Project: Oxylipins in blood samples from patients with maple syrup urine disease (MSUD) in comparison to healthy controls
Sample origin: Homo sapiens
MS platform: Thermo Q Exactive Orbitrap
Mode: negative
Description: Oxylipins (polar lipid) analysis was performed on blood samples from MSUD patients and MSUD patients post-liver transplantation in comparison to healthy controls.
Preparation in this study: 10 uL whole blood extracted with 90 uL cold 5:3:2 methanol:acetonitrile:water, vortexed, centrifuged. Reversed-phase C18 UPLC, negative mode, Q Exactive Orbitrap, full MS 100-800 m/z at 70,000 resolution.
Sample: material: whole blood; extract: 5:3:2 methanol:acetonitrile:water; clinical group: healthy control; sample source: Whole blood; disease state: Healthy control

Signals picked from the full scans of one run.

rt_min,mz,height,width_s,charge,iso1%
0.87,142.061,1.8e5,3,-,-
0.87,389.061,1.8e5,4,-,-
0.87,188.001,1.8e5,2,-,-
0.87,247.093,1.8e5,7,-,-
0.87,168.040,1.8e5,8,-,-
0.87,209.067,1.7e5,6,-,-
0.87,238.004,1.7e5,1,-,-
0.87,213.088,1.7e5,14,-,-
0.87,184.072,1.7e5,12,-,-
0.87,248.033,1.6e5,1,-,-
0.87,170.056,1.6e5,8,-,-
0.87,148.979,1.5e5,2,-,-
0.87,279.012,1.4e5,1,-,-
0.87,208.072,1.4e5,9,-,-
0.87,158.035,1.3e5,6,-,-
0.87,287.044,1.3e5,2,-,-
0.87,294.030,1.3e5,3,-,-
0.87,175.027,1.2e5,1,-,-
0.87,202.038,1.2e5,4,-,-
0.87,173.056,1.2e5,7,-,-
0.87,140.034,1.1e5,3,-,-
0.87,154.050,1.1e5,2,-,-
0.87,256.015,1.1e5,2,-,-
0.87,143.034,9.2e4,2,-,-
0.88,259.130,3.1e5,3,-,-
0.88,384.996,2.9e5,8,-,-
0.88,351.022,2.7e5,4,-,-
0.88,166.050,2.2e5,7,-,-
0.88,135.894,2.0e5,6,-,-
0.88,205.098,1.4e5,1,-,-
0.88,118.050,1.4e5,12,-,-
0.88,160.998,1.4e5,1,-,-
0.88,149.054,1.3e5,11,-,-
0.88,204.054,1.2e5,3,-,-
0.88,115.014,1.1e5,6,-,-
0.88,156.077,8.9e4,2,-,-
0.88,165.836,4.2e5,5,-,-
0.88,401.954,4.2e5,11,-,-
0.88,163.839,4.2e5,5,-,-
0.88,136.890,4.2e5,6,-,-
